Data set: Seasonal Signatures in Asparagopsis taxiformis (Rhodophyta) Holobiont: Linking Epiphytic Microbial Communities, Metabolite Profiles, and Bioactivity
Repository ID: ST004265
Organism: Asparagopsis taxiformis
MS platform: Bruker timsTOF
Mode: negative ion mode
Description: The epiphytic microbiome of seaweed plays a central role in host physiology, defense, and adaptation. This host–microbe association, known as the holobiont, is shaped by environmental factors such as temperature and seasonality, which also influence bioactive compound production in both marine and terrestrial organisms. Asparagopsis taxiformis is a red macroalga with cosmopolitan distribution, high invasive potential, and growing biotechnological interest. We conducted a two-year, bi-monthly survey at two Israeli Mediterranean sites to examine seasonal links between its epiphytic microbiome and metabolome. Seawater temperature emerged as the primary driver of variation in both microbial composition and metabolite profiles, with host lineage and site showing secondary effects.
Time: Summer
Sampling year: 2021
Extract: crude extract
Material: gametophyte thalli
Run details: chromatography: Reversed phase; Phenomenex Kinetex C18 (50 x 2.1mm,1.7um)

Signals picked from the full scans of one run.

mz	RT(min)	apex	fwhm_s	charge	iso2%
574.0246	6.19	9.8e3	11	-	-
571.8717	6.19	9.6e3	7	3	-
318.8977	6.19	9.3e3	7	-	-
575.3024	6.19	8.7e3	12	-	-
573.9963	6.19	8.5e3	11	3	-
571.8212	6.19	7.9e3	9	3	-
573.9657	6.19	7.8e3	11	-	-
575.8877	6.19	7.5e3	7	3	-
318.9157	6.19	7.4e3	7	3	-
572.2833	6.19	7.1e3	12	-	-
320.9096	6.19	7.1e3	7	-	-
442.6774	6.19	6.6e3	7	-	-
572.0916	6.19	6.5e3	9	-	-
569.1840	6.19	6.5e3	9	-	-
568.7595	6.19	6.2e3	7	3	-
319.2781	6.19	5.9e3	9	-	-
344.7404	6.19	5.8e3	9	-	-
569.2142	6.19	5.8e3	10	-	-
321.2777	6.19	5.5e3	7	3	-
318.7437	6.22	5.8e6	9	1	100
316.7457	6.22	2.0e6	9	1	-
322.7396	6.22	1.8e6	9	1	-
1167.9927	6.22	1.8e5	11	1	83
238.8351	6.22	1.6e5	11	1	-
1165.9946	6.22	1.6e5	11	1	-
574.4732	6.22	1.3e5	7	-	-
572.4732	6.22	1.2e5	7	-	-
1163.9969	6.22	9.6e4	11	1	-
1171.9882	6.22	8.5e4	11	1	41
1161.9987	6.22	4.3e4	11	1	-
446.6731	6.22	3.4e4	9	-	-
574.8474	6.22	2.6e4	11	3	-
444.6753	6.22	2.5e4	9	-	-
448.6709	6.22	2.4e4	9	-	-
304.7467	6.22	2.3e4	11	-	-
302.7488	6.22	2.2e4	11	-	-
572.9344	6.22	2.1e4	11	3	-
572.9772	6.22	1.9e4	9	1	-
573.0052	6.22	1.9e4	9	3	-
112.9880	6.22	1.9e4	9	-	-
570.8166	6.22	1.8e4	9	3	-
570.9033	6.22	1.8e4	12	1	-
346.7385	6.22	1.7e4	9	-	-
574.9040	6.22	1.5e4	11	1	-
571.0592	6.22	1.4e4	9	3	-
571.0881	6.22	1.3e4	9	3	-
1160.0004	6.22	1.3e4	11	-	-
178.8442	6.22	1.3e4	11	-	-
571.1157	6.22	1.3e4	11	-	-
180.8421	6.22	1.2e4	11	-	-
575.1618	6.22	1.2e4	12	-	-
573.8715	6.22	1.1e4	12	-	-
571.8470	6.22	1.0e4	9	-	-
571.7098	6.22	9.9e3	7	2	-
1175.9842	6.22	9.6e3	11	-	-
573.9328	6.22	9.1e3	11	-	-
571.6622	6.22	8.8e3	7	2	-
575.3136	6.22	8.4e3	7	3	-
363.7647	6.22	8.1e3	9	-	-
574.1798	6.22	8.1e3	14	-	-
571.7954	6.22	7.7e3	12	-	-
365.7628	6.22	7.7e3	9	-	-
575.7944	6.22	7.2e3	10	3	-
300.7510	6.22	7.2e3	11	-	-
450.6694	6.22	7.1e3	7	-	-
574.2372	6.22	6.9e3	11	-	-
182.8249	6.22	6.8e3	12	-	-
306.7448	6.22	6.8e3	12	-	-
576.8531	6.22	6.8e3	7	3	-
320.9323	6.22	6.3e3	7	2	-
572.2468	6.22	5.9e3	11	-	-
575.9872	6.22	5.7e3	12	-	-
570.9354	6.25	9.1e3	14	3	-
575.1262	6.25	7.9e3	14	1	-
575.3414	6.25	6.4e3	15	3	-
618.4912	6.28	2.5e5	7	1	95
616.4933	6.28	1.2e5	7	-	-
622.4870	6.28	1.1e5	7	-	-
614.4951	6.28	2.4e4	9	-	-
624.4851	6.28	2.1e4	7	-	-
298.7401	6.28	8.9e3	5	-	-
221.1549	6.28	7.4e3	5	-	-
235.1219	6.28	7.4e3	7	-	-
1213.9810	6.28	7.2e3	7	-	-
1215.9784	6.28	6.8e3	7	-	-
1211.9845	6.28	5.9e3	7	-	-
456.6397	6.34	1.1e4	8	-	-
454.6416	6.34	7.1e3	6	-	-
458.6379	6.34	6.6e3	6	-	-
317.1398	6.46	6.7e3	5	-	-
612.4951	6.49	6.4e3	24	-	-
277.1846	6.55	6.6e3	13	1	-
182.8250	6.58	6.9e3	15	-	-
124.9245	6.62	3.0e4	7	-	-
126.9224	6.62	2.8e4	6	-	-
138.9402	6.62	1.3e4	7	-	-
140.9381	6.62	1.3e4	6	-	-
432.6938	6.62	1.1e4	6	-	-
434.6917	6.62	7.3e3	6	-	-
430.6959	6.62	7.2e3	6	-	-
